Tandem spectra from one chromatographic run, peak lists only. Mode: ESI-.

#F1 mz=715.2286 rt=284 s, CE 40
#m/e	rel_int
153.083	1260
230.900	1194
300.996	10000
396.796	1736
532.913	1281
647.187	1879
671.894	1436
709.320	2612

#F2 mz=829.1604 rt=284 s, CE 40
#m/e	rel_int
120.893	2019
218.923	2129
300.996	10000
623.141	2563

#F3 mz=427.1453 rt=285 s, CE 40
#m/e	rel_int
85.029	4621
101.024	4613
160.204	3148
271.056	3270
300.990	10000
423.224	3509

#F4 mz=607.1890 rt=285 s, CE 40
#m/e	rel_int
57.034	4131
59.013	8789
64.994	3997
89.024	4976
125.025	4883
190.838	4568
197.141	4116
250.192	4045
300.971	9858
301.010	9697
323.102	5698
463.150	10000
582.730	4470
607.190	6968

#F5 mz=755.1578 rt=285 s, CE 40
#m/e	rel_int
300.971	10000
301.014	9639
477.778	2749
498.488	3530
518.116	2834
536.701	2321
709.368	5469

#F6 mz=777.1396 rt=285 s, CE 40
#m/e	rel_int
300.970	10000
301.009	9902
717.331	6226
720.105	6362

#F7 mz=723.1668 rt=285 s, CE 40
#m/e	rel_int
70.975	1294
78.958	6318
96.960	5562
96.969	7656
180.894	1517
207.044	1443
300.994	10000
546.584	1395
709.452	1915

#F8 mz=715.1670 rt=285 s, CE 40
#m/e	rel_int
66.092	1360
87.024	1379
89.024	2842
126.917	1404
301.002	10000
554.309	1702
575.363	1824
641.880	1814
647.181	2231
709.448	3694

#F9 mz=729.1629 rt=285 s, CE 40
#m/e	rel_int
300.995	10000
399.492	1565
459.138	1575
709.654	2939

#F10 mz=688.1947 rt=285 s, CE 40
#m/e	rel_int
61.987	10000
117.100	1255
300.950	1259
300.966	1376
301.006	4131

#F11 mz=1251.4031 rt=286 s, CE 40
#m/e	rel_int
101.023	1727
125.023	1923
179.055	2141
215.868	9229
215.893	2025
256.981	1179
301.001	2571
401.736	1354
615.753	1321
625.197	10000
1078.644	1566

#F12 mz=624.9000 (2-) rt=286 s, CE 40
#m/e	rel_int
87.007	699
89.023	4771
101.023	5279
113.023	2572
119.034	2528
125.023	4928
131.033	875
143.034	1035
161.045	2940
179.055	10000
221.066	3311
301.007	1437
383.120	1750
485.151	2881

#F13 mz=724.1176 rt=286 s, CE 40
#m/e	rel_int
78.958	1305
96.959	1837
96.970	1355
118.936	1460
300.983	10000
709.560	3379
709.694	1583

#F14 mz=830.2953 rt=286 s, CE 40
#m/e	rel_int
213.750	1479
213.774	10000
216.037	688
300.983	3110
405.212	688
693.591	724

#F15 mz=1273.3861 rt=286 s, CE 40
#m/e	rel_int
125.022	1125
139.036	591
143.884	702
153.015	1143
159.177	638
165.016	786
232.746	583
243.048	1875
300.986	4353
356.189	873
647.182	10000
709.627	1071
979.783	673

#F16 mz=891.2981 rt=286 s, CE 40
#m/e	rel_int
62.411	712
62.414	1058
76.398	617
77.873	636
118.485	608
135.457	811
164.501	674
214.561	10000
268.372	680
300.990	2507
772.995	813

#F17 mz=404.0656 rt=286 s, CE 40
#m/e	rel_int
75.966	194
79.956	221
96.959	9043
114.960	191
126.067	225
138.970	453
158.860	198
241.002	2329
301.001	922
330.027	244
370.398	244
404.066	10000

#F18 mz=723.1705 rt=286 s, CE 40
#m/e	rel_int
78.958	4121
96.959	6919
96.968	8867
97.974	1240
141.019	1323
300.993	10000
347.259	1628
710.550	2157

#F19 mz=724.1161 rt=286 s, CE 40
#m/e	rel_int
63.965	1414
78.958	2025
96.969	1940
208.753	1622
280.022	1910
300.999	10000
547.478	1521
710.583	2991

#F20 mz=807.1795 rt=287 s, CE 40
#m/e	rel_int
62.519	2286
62.522	2477
71.651	1274
72.753	1292
76.754	1230
112.335	1114
148.227	1107
300.987	10000
709.478	2957

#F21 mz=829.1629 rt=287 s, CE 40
#m/e	rel_int
58.942	835
214.870	10000
275.850	775
301.010	1510
437.044	768
484.713	812

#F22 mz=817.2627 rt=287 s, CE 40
#m/e	rel_int
62.417	916
117.309	760
120.831	639
214.350	10000
300.972	1389
301.012	1481
364.799	833

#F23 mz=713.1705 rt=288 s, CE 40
#m/e	rel_int
84.979	1265
127.988	1354
254.915	1425
258.115	1410
300.999	10000
465.084	1614
705.965	1694
710.284	2908
710.407	1543

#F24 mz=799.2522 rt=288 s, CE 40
#m/e	rel_int
62.383	2297
66.858	1577
68.406	1609
193.950	1476
216.453	3972
216.478	10000
300.994	4099

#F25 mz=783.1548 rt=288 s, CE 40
#m/e	rel_int
300.983	10000
356.002	1504
710.326	3000
715.378	1619

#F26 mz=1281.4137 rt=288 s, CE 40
#m/e	rel_int
94.657	1276
103.803	1342
215.339	5269
215.365	10000
300.993	4487
474.061	1453
1220.262	1587

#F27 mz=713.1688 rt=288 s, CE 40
#m/e	rel_int
209.815	757
214.797	10000
300.991	2678
354.866	720
375.028	797
486.656	743
554.054	792

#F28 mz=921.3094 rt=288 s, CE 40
#m/e	rel_int
86.074	2263
137.836	3132
211.011	2581
300.975	10000
301.025	4304
301.039	3545
372.272	2717
391.328	2542
417.256	2751
436.248	2932
450.084	2849
710.041	2500
744.728	2494

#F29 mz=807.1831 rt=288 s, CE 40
#m/e	rel_int
151.014	1054
215.093	10000
215.118	3350
273.268	1194
301.001	3284

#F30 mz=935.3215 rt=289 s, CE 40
#m/e	rel_int
65.965	1974
300.987	10000
506.940	2145
641.761	2281

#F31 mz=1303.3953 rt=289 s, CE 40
#m/e	rel_int
107.861	1758
237.846	1755
274.218	1815
300.977	10000
490.729	1780
557.969	1763
677.189	3018
709.371	3877
848.377	2052

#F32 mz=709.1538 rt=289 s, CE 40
#m/e	rel_int
179.894	1553
250.781	1633
300.980	10000
301.022	2837
407.816	1769
464.083	1687
634.683	1776
709.149	4243

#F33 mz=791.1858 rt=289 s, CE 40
#m/e	rel_int
75.093	2224
147.111	2445
212.953	2335
300.972	10000
301.015	5801
337.411	2405
421.982	2382
522.061	2703
709.548	3887

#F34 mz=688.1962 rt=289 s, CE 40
#m/e	rel_int
61.988	5532
300.983	10000
312.846	3398
389.709	3406

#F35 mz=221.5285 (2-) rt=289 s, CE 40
#m/e	rel_int
59.013	2402
71.013	2766
85.029	2125
87.924	1799
101.024	3972
103.920	3152
131.035	2377
153.016	10000
161.046	1855
180.995	2188
192.931	2659
206.024	2087
217.749	7500
301.000	2461

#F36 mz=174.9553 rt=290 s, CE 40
#m/e	rel_int
85.065	116
113.060	309
115.039	159
118.965	3245
131.071	228
146.960	10000
146.989	115
157.050	107
160.976	208
174.955	1641

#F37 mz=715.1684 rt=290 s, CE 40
#m/e	rel_int
72.080	1876
218.180	1793
277.723	1652
300.995	10000

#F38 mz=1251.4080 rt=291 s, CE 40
#m/e	rel_int
251.904	2063
300.929	2297
300.994	10000
301.060	2439

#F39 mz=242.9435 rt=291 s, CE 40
#m/e	rel_int
68.995	192
78.958	191
87.008	248
118.965	1362
128.998	459
131.083	732
146.960	7295
148.014	167
174.931	243
174.955	10000
175.061	270
199.846	174
215.865	759
215.892	935

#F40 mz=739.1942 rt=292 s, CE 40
#m/e	rel_int
70.906	3870
301.007	10000
459.994	5034
552.322	4741

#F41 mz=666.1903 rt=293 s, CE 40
#m/e	rel_int
61.951	1215
73.004	1215
134.024	10000
159.137	1144
159.154	1307
162.021	2402
177.849	1170
300.982	4834
623.580	1566

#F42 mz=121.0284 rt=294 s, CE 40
#m/e	rel_int
62.411	758
64.433	558
83.382	613
95.492	484
104.354	505
121.028	10000

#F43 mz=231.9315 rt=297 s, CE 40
#m/e	rel_int
72.008	774
99.926	163
102.056	124
103.055	174
115.921	115
147.044	3330
164.049	282
164.071	10000
186.115	188
187.941	232

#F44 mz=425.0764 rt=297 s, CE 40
#m/e	rel_int
71.013	116
79.956	718
80.964	196
95.951	506
96.959	9658
138.970	456
150.970	123
180.981	134
214.133	220
214.159	444
225.008	354
241.002	1613
301.001	151
425.076	10000

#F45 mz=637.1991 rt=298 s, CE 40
#m/e	rel_int
161.025	10000
214.752	9854
301.007	9604
307.260	5107
637.206	8379

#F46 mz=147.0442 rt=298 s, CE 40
#m/e	rel_int
62.373	6763
62.399	6797
62.402	8452
73.019	7271
118.966	10000

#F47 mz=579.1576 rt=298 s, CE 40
#m/e	rel_int
157.846	1825
167.036	6377
249.064	2229
265.238	1923
301.007	8408
352.222	2146
399.094	2170
417.110	8306
470.261	2220
579.156	10000

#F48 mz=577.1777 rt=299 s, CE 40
#m/e	rel_int
57.034	4343
59.013	3928
71.013	4045
89.024	4031
101.024	4324
125.024	4712
263.145	3467
285.890	3052
300.976	6924
301.012	4436
433.142	10000
475.154	4131
577.184	8501

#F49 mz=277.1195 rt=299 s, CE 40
#m/e	rel_int
59.013	783
107.049	3056
114.055	5601
128.035	2006
138.056	967
144.046	786
146.083	1101
148.044	771
171.079	1746
213.856	10000
219.108	733
233.095	979
259.082	935
259.120	859

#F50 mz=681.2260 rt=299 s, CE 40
#m/e	rel_int
69.004	5186
72.957	4656
147.973	5542
180.812	5474
300.974	6206
301.012	10000

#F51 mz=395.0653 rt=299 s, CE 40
#m/e	rel_int
59.013	171
71.013	305
79.957	362
89.024	145
95.952	311
96.959	9458
138.971	445
165.056	248
180.982	182
191.084	251
222.994	172
241.002	1313
300.983	255
395.066	10000

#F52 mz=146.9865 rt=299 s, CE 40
#m/e	rel_int
58.971	3889
90.962	4458
118.966	10000

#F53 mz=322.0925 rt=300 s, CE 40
#m/e	rel_int
66.009	345
67.029	284
134.047	353
149.048	972
160.040	337
163.063	329
215.014	2463
228.104	326
229.111	277
269.106	607
278.102	4993
296.114	1140
300.998	564
322.092	10000

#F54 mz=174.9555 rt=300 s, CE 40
#m/e	rel_int
59.013	156
111.005	117
113.060	471
115.039	364
118.965	3147
129.055	122
131.070	114
146.960	10000
146.988	153
160.976	277
174.955	1655

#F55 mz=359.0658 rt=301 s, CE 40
#m/e	rel_int
59.013	494
71.013	343
89.023	412
96.959	3259
123.008	2605
138.031	4124
153.055	1757
166.997	947
182.021	3145
197.045	10000
213.810	1151
241.003	526
259.013	3093
359.063	6313

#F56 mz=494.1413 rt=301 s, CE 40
#m/e	rel_int
89.024	380
139.004	360
217.211	1831
278.107	889
295.084	435
296.115	420
300.988	516
322.092	3076
362.129	384
389.139	397
426.082	407
433.129	699
451.135	10000
494.146	1113

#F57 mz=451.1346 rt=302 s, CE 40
#m/e	rel_int
71.013	515
149.047	658
161.026	537
214.914	1160
214.940	4058
278.107	1539
295.084	621
296.115	475
300.981	1327
315.078	1048
322.092	3953
362.127	637
433.133	815
451.139	10000

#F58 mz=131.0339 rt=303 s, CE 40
#m/e	rel_int
65.977	8560
89.893	7354
93.127	10000
123.874	7954

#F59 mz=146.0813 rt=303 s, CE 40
#m/e	rel_int
62.391	9531
81.404	9141
125.886	10000

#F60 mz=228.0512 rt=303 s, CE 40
#m/e	rel_int
67.082	1021
92.050	4988
110.061	1721
122.060	10000
136.041	2178
140.072	1620
146.014	1080
146.026	5117
166.050	9800
184.063	4663
209.980	1431
210.019	2559
210.042	2241
228.051	8652

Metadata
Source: Triticum aestivum
Mass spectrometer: Thermo Q Exactive HF-X Orbitrap
Study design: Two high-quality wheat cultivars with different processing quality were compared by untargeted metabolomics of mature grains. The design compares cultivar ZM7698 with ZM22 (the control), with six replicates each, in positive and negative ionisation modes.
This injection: material: grain; method: negative polarity, C18; strain: Zhoumai 22; extract: 80% methanol; cultivar: ZM22
Data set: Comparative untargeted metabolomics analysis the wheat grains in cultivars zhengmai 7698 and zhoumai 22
